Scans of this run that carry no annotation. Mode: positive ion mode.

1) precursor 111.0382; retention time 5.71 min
# peak_mz  Abund
85.9520  35
86.0202  48
87.0061  49
88.0298  39
94.0472  26
96.0105  44
96.9948  37
97.0105  42
97.0275  100
97.9901  30
98.0039  39
99.9701  4
100.0337  47
101.0924  18

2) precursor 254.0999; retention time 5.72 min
# peak_mz  Abund
112.1206  20
115.9977  18
135.1346  28
136.0746  32
154.9810  20
155.0874  21
172.0960  95
173.1020  31
193.1299  23
194.0843  29
211.0098  26
211.0444  21
212.0131  23
212.1202  25
212.8970  20
214.1200  27
242.9162  23
254.0974  100

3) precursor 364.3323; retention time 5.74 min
# peak_mz  Abund
144.0598  29
204.0820  45
222.9129  74
232.0706  51
256.0064  27
263.2301  38
280.0910  37
284.9835  29
306.9627  33
313.1662  34
321.3277  100
322.3272  16
334.1231  59
337.2704  40
340.0815  24
360.2351  35
361.9617  16
364.3333  73

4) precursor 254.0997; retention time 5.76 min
# peak_mz  Abund
87.0468  42
89.0616  25
111.1208  22
167.1277  24
170.0499  25
172.0971  100
176.9818  19
194.9911  25
195.1799  34
213.1174  28
214.0094  25
214.9616  25
219.1296  32
227.0071  34
229.9944  20
231.9948  29
232.0766  32
254.0966  88

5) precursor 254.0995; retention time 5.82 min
# peak_mz  Abund
87.0431  49
114.0998  22
167.1457  50
172.0969  48
188.9749  47
194.9911  43
204.0132  34
212.9260  51
213.9775  42
214.0240  27
214.1200  10
215.9772  37
231.1477  30
235.2098  23
237.1347  31
237.2204  36
239.2058  13
254.1014  100

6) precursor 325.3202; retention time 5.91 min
# peak_mz  Abund
96.0944  19
97.1027  25
116.8794  23
139.8741  29
141.0003  14
172.0938  14
185.1679  19
226.1452  17
231.0388  19
254.0315  19
269.1041  16
269.9887  16
273.2358  15
281.9741  16
307.9806  16
312.1290  20
323.2951  17
325.3226  100

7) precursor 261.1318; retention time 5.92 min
# peak_mz  Abund
115.0084  7
143.9968  36
152.1501  24
159.0291  27
169.0816  26
175.0694  3
181.0838  27
188.9202  16
200.0653  9
202.1348  28
202.9638  24
217.1504  23
228.1468  22
233.0771  21
261.1310  100

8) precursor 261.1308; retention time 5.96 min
# peak_mz  Abund
124.0845  10
139.0381  12
141.0710  19
143.9953  12
154.0516  6
163.1140  8
180.9499  11
184.1026  15
190.7938  4
192.1942  7
197.9253  8
202.9637  6
203.0402  6
238.0999  5
261.1295  100

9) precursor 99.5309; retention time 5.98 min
# peak_mz  Abund
79.0161  100
88.0195  44
90.0021  8
97.0279  100
97.9980  92

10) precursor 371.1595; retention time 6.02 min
# peak_mz  Abund
107.0857  24
113.9637  19
114.0911  22
206.0346  20
227.1026  21
233.9882  18
239.0885  29
263.2392  29
270.8808  26
310.3257  24
313.1909  18
324.3064  19
325.0558  30
330.2777  18
348.2233  32
369.2293  27
369.3057  18
371.1618  100

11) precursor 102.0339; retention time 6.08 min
# peak_mz  Abund
79.0172  100
88.0222  49
97.0282  15
99.9980  14
100.0330  21

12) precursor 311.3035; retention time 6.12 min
# peak_mz  Abund
97.0985  20
99.1130  9
112.1223  13
135.0417  11
140.9455  11
161.0936  9
172.1010  13
224.9114  11
233.0460  2
250.1512  8
254.1004  3
261.1206  13
268.2927  9
274.9234  10
286.9224  10
290.0053  9
309.2859  5
311.3037  100

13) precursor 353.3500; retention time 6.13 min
# peak_mz  Abund
156.0615  68
167.0115  43
172.0932  44
188.0243  47
206.9966  43
247.1134  53
268.0475  46
270.9164  48
271.2208  43
276.9909  56
303.2250  48
312.2369  44
313.2829  46
315.0079  44
331.3024  66
332.3000  44
347.0699  57
353.3501  100

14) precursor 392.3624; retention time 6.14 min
# peak_mz  Abund
97.1028  14
111.1145  13
140.0365  11
155.0603  11
161.0943  14
178.1556  12
219.1709  15
266.9982  12
287.8436  13
288.3566  13
291.7595  11
336.1250  16
340.2932  12
347.0898  17
349.3580  20
351.0607  12
353.1573  12
392.3621  100

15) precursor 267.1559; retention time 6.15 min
# peak_mz  Abund
105.0282  80
137.1249  83
143.1141  78
156.0546  80
162.9772  54
172.0991  100
186.1136  71
188.9722  88
226.9863  58
250.9483  73
253.1231  64
255.1166  34
267.1546  68

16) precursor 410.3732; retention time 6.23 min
# peak_mz  Abund
133.0852  43
167.1711  29
231.2048  39
235.2399  29
271.1558  31
297.2760  27
307.2897  27
308.8880  26
319.1363  54
320.8256  27
339.2370  29
355.9118  30
359.2616  34
365.3454  35
365.3924  34
371.1698  33
376.3130  31
410.3777  100

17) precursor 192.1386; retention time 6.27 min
# peak_mz  Abund
119.0479  100
119.0798  34
131.9980  35
149.9566  55
151.0972  42
151.8680  46
153.9775  56
159.0038  15
166.0984  54
167.9777  54
169.9693  37
169.9875  40
186.1104  55
192.1366  68

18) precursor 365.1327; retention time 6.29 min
# peak_mz  Abund
83.0858  14
95.0892  15
97.1003  13
111.1140  12
169.1326  15
172.0931  14
183.0065  14
188.1005  17
221.1848  15
254.1001  15
263.1451  20
280.9090  15
292.9140  15
313.6858  18
321.1632  13
321.2523  14
350.3070  14
365.1333  100

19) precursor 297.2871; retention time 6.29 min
# peak_mz  Abund
85.0968  25
95.8875  29
137.1406  24
142.0215  33
152.0931  21
183.0118  17
188.2178  18
213.0818  17
217.1261  18
221.9987  25
228.0529  19
237.9243  17
238.1758  18
251.0543  17
254.2873  33
257.2363  37
273.1066  33
297.2843  100

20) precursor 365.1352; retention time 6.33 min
# peak_mz  Abund
97.1025  38
143.0757  26
199.1633  24
207.0627  24
213.1984  32
221.1883  34
224.9326  27
250.0824  21
263.9494  21
277.1370  23
282.9092  27
293.1631  23
303.0282  20
312.7857  27
328.6595  22
329.0287  25
330.2705  26
365.1356  100

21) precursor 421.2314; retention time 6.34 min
# peak_mz  Abund
190.9420  38
194.9130  38
210.0142  46
315.9230  45
330.3102  36
330.9972  41
348.3235  41
351.3617  39
357.0792  36
359.2126  35
360.7969  59
362.3583  39
363.0133  53
376.2983  68
380.8685  44
387.0237  55
404.3367  33
421.2300  100

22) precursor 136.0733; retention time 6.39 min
# peak_mz  Abund
114.0891  19
117.9565  19
123.1362  2
124.0447  29
127.9747  21
136.0728  100

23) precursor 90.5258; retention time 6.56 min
# peak_mz  Abund
76.5109  34
79.0198  63
79.5190  23
85.7348  2
88.0229  100

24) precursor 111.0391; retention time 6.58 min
# peak_mz  Abund
89.0242  79
97.0283  94
100.0081  100
101.1326  34
106.0209  83

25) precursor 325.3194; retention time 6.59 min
# peak_mz  Abund
115.0363  71
153.1624  80
165.9195  70
171.1252  100
184.2306  80
195.0858  67
208.9990  45
212.1408  58
213.0539  59
264.2733  64
265.1532  50
268.1237  42
281.2139  58
285.9244  89
286.2842  67
296.2323  30
299.3476  8
323.3171  64

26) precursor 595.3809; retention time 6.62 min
# peak_mz  Abund
87.0616  33
88.9510  45
214.1083  31
230.1090  30
238.9475  25
282.9531  28
301.1557  37
320.8866  26
348.8994  27
352.0483  26
372.1659  20
407.0403  23
459.1073  29
462.8851  32
502.9139  30
559.3484  20
575.3450  20
595.3757  100

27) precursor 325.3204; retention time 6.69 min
# peak_mz  Abund
109.1035  40
130.1115  31
139.0431  25
154.0568  37
157.1245  27
171.1407  27
183.1015  25
189.0297  28
212.0900  28
222.8745  29
229.1933  26
269.2055  28
274.1768  28
283.2679  24
283.3214  30
321.2824  38
323.2097  26
325.3219  100

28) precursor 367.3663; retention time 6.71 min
# peak_mz  Abund
97.1007  40
147.1135  40
153.1670  41
155.1715  46
180.9794  37
214.0035  34
225.1953  37
242.9066  48
247.1641  36
253.1006  37
254.0916  40
280.8733  51
306.2731  44
309.1713  32
309.3042  46
348.2794  41
351.3397  64
367.3649  100

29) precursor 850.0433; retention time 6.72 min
# peak_mz  Abund
224.0660  33
245.9403  34
251.9190  41
319.9362  35
402.0456  32
407.8387  39
511.0744  40
543.9434  30
565.7944  39
567.1193  31
597.1407  31
675.9751  58
710.5024  42
713.0750  42
727.2510  30
808.0026  100
808.9983  32
850.0554  68

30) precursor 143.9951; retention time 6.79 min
# peak_mz  Abund
84.9578  51
87.0505  23
103.9531  36
121.9669  100
122.0203  38
125.0921  38

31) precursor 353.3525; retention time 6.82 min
# peak_mz  Abund
97.0989  20
99.0679  30
101.0427  24
125.1300  29
159.0042  23
170.1875  22
171.1199  25
172.0966  22
188.0142  19
197.1655  18
199.1779  23
238.1800  21
294.2406  19
295.2816  19
306.2632  19
331.2974  62
351.3474  52
353.3507  100

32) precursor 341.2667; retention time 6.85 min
# peak_mz  Abund
137.9879  8
156.8880  8
183.1179  8
213.0019  9
225.0230  10
233.2811  5
238.8835  14
256.0133  13
265.1585  10
285.1553  13
294.1728  11
295.2889  8
296.0581  11
299.2034  6
319.1553  4
323.3030  7
339.3355  10
341.2670  100

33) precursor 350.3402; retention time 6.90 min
# peak_mz  Abund
95.0858  29
125.1347  26
127.1129  25
140.0414  20
158.9668  22
170.1566  17
186.1056  20
230.1397  22
263.1468  14
264.0603  19
272.9999  22
290.2068  18
291.3051  23
304.2574  38
308.3408  25
321.3149  27
322.3136  17
350.3401  100

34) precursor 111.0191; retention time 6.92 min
# peak_mz  Abund
79.0146  52
88.0254  100
97.0264  88

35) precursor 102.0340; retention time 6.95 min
# peak_mz  Abund
79.0213  41
84.9615  18
88.0203  100
89.0505  8
90.0174  21
91.0257  31
97.0068  34
97.0324  36
98.9611  27

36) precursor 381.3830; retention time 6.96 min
# peak_mz  Abund
114.1274  43
128.1166  89
131.9914  81
157.0272  58
157.1244  42
196.0921  57
235.1885  51
268.1170  52
295.0936  59
310.1618  66
319.1831  51
319.8654  60
321.1824  47
332.2179  45
348.2760  46
360.2314  64
364.3221  46
381.3847  100

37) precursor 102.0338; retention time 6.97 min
# peak_mz  Abund
79.0166  35
88.0227  100
97.0286  48
100.0338  21

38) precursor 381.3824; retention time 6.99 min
# peak_mz  Abund
107.9662  27
171.1378  25
191.0357  22
193.1574  26
232.0765  27
233.0740  27
258.9189  23
270.8190  27
282.9932  28
299.0272  27
305.8906  25
313.1836  23
331.2183  22
338.3341  39
363.3283  31
364.3598  25
379.3670  25
381.3833  100

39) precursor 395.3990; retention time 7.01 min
# peak_mz  Abund
172.1067  43
178.1526  39
184.2112  51
193.0054  40
195.1214  42
227.1327  38
236.0335  38
293.1361  38
298.9926  40
326.3154  52
332.2139  49
340.9238  38
345.3247  40
352.2196  44
352.3539  39
393.2915  41
393.3638  39
395.4023  100

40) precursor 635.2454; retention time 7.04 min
# peak_mz  Abund
164.9166  37
187.1070  55
205.1020  37
227.2045  49
292.1122  49
335.2100  42
338.9991  37
346.9224  49
362.9111  50
364.1393  43
388.6682  59
462.1747  38
482.4162  36
524.7972  57
565.0754  39
590.9232  38
593.2986  39
635.2495  100

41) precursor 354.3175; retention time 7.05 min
# peak_mz  Abund
77.0037  39
95.0816  75
101.0365  36
153.1620  47
188.0247  47
227.2137  36
230.1390  50
235.1303  46
243.1080  36
249.2564  59
306.1269  39
311.3179  38
313.2904  100
320.2527  42
331.3037  78
332.3106  71
338.3333  36
352.3614  44

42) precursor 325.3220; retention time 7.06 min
# peak_mz  Abund
194.1063  25
203.1138  26
208.0740  25
210.0806  29
230.1450  25
258.0685  32
266.2057  26
267.1863  25
282.3042  28
284.2721  40
285.2770  37
291.1922  25
296.1561  28
303.1703  30
304.2860  32
314.0813  33
323.3063  31
325.3252  100

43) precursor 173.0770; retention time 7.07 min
# peak_mz  Abund
97.0928  67
114.0933  50
136.0002  44
137.0339  68
148.0361  57
150.0141  29
153.9652  29
161.0250  42
162.0721  51
173.0802  100

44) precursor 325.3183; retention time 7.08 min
# peak_mz  Abund
117.0752  38
140.1470  29
164.9246  28
195.2105  50
225.1568  28
232.0252  34
249.1061  31
251.0712  38
267.1866  39
270.1129  43
282.2748  28
291.7357  40
292.2079  34
295.0458  33
319.9579  34
323.2381  31
323.2989  63
325.3232  100

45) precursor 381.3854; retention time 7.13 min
# peak_mz  Abund
136.0680  37
164.1523  35
177.0670  34
182.9889  30
185.8914  35
205.2168  49
213.1906  37
233.0869  43
251.0844  35
268.1094  33
269.2614  31
316.1966  38
321.3151  34
341.2225  47
349.2459  40
379.1842  36
379.2965  33
381.3826  100

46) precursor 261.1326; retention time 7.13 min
# peak_mz  Abund
144.0006  18
169.0950  20
178.0710  17
187.1024  16
200.0771  15
202.8936  23
202.9503  4
219.1243  23
244.2386  16
261.1313  100

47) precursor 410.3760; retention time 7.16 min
# peak_mz  Abund
95.0858  54
97.1037  85
136.0842  92
157.9907  63
164.9275  55
215.1050  51
239.0988  57
267.1566  80
268.1175  65
296.2806  55
321.3043  57
331.2048  56
348.3176  54
349.3239  71
365.1841  100
365.3559  67
366.1848  53
408.3421  53

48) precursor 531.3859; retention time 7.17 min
# peak_mz  Abund
91.0770  14
167.0406  13
176.0128  17
177.1303  18
196.1230  11
227.9221  11
245.0501  16
266.9499  11
278.1551  16
334.0837  17
365.9563  11
403.1916  11
415.2044  17
423.1009  11
473.5421  14
487.3694  12
529.3864  16
531.3869  100

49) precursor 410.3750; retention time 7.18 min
# peak_mz  Abund
83.0247  73
111.1147  83
121.0999  76
163.1475  73
171.1461  76
180.1890  67
210.1850  87
213.1904  69
298.8388  99
329.1310  67
344.2145  84
345.1853  89
350.3379  91
374.4138  71
376.3075  100
376.3218  79
377.3317  99
387.2128  71

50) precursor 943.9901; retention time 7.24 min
# peak_mz  Abund
283.2917  48
309.1268  38
318.8925  47
349.8479  35
382.9992  40
398.8282  37
469.8460  55
491.3366  39
513.0555  34
616.6847  35
672.9944  45
886.9189  39
890.8608  34
896.1559  39
906.7574  34
915.5975  35
925.4661  36
943.9846  100

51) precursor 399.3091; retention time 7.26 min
# peak_mz  Abund
109.0994  23
164.9147  28
172.0968  27
227.0975  24
239.2094  26
242.8485  27
264.8783  20
286.1398  23
302.8252  25
314.0929  22
315.1614  34
327.3013  24
339.9711  25
351.3482  26
355.2121  27
359.2969  32
397.3525  40
399.3082  100

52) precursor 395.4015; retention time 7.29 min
# peak_mz  Abund
117.9807  65
127.0883  68
140.1049  74
151.0904  92
158.9944  83
163.0714  97
172.0968  89
184.8925  68
226.9538  67
264.1734  79
291.3052  71
312.8960  85
350.8453  70
351.1768  68
354.2984  73
377.2662  79
393.3323  68
395.4017  100

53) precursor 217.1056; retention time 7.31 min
# peak_mz  Abund
78.9422  14
97.9570  4
118.9111  18
174.9410  34
194.2454  4
199.1080  31
201.0710  40
217.1027  100

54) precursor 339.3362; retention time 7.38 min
# peak_mz  Abund
85.1065  37
125.0369  41
150.1365  30
206.0949  26
217.1305  28
254.2763  27
278.2481  30
283.1586  27
300.1947  26
304.0305  38
311.2033  34
321.3209  67
324.2047  31
337.1183  27
337.1921  29
337.3004  27
337.3264  26
339.3357  100

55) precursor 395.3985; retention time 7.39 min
# peak_mz  Abund
80.9474  41
109.1014  32
111.0791  36
195.0832  24
199.0239  25
239.2125  34
254.0982  33
294.1729  31
296.3251  30
305.2416  24
309.2248  28
351.3148  24
353.2970  24
378.3329  26
392.3630  28
393.2614  28
393.3048  27
395.4035  100

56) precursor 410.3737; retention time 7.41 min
# peak_mz  Abund
83.0194  47
97.1010  60
111.1169  50
123.1146  57
126.0906  59
142.9385  58
223.0946  57
266.1678  100
268.1501  59
295.0943  49
315.8148  73
317.1270  59
339.3374  50
371.1589  54
373.2340  51
376.3238  51
377.3266  57
394.3346  47

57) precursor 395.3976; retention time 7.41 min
# peak_mz  Abund
114.0958  48
132.0008  27
140.0462  34
168.1707  47
191.1902  48
195.1249  27
202.8624  44
277.1680  46
282.0751  37
294.1695  43
295.2036  32
327.1720  35
332.2985  88
336.1294  30
347.2869  46
378.3329  44
393.2102  36
395.4001  100

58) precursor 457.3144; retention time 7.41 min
# peak_mz  Abund
80.9474  18
262.9212  20
298.0937  16
313.1494  13
321.3115  12
350.3405  21
352.8481  14
358.1900  13
373.1572  14
381.3359  18
382.1828  17
405.8711  20
413.9619  24
415.2371  14
428.1833  19
432.1832  15
455.1893  18
457.3136  100

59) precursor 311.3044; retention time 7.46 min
# peak_mz  Abund
102.0604  44
109.0598  49
111.1166  43
135.0461  63
161.0970  100
177.0506  47
197.0761  52
213.1175  37
226.1961  49
243.9460  56
247.1643  60
251.8025  45
257.0477  56
271.2578  37
292.2351  53
296.3073  54
309.2990  64
311.3068  77

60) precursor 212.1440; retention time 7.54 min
# peak_mz  Abund
100.0794  40
111.1121  27
120.0820  41
130.0895  41
195.1239  45
212.1416  100

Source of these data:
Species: Pan troglodytes
MS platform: maXis
Preparation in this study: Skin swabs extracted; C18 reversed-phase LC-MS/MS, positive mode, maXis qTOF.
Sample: material: skin swab; method: C18 reversed-phase, positive mode, maXis
Study: Skin of the Hadza - C18-LC-MS/MS Positive Polarity
Keywords: food, honey, plants, environment
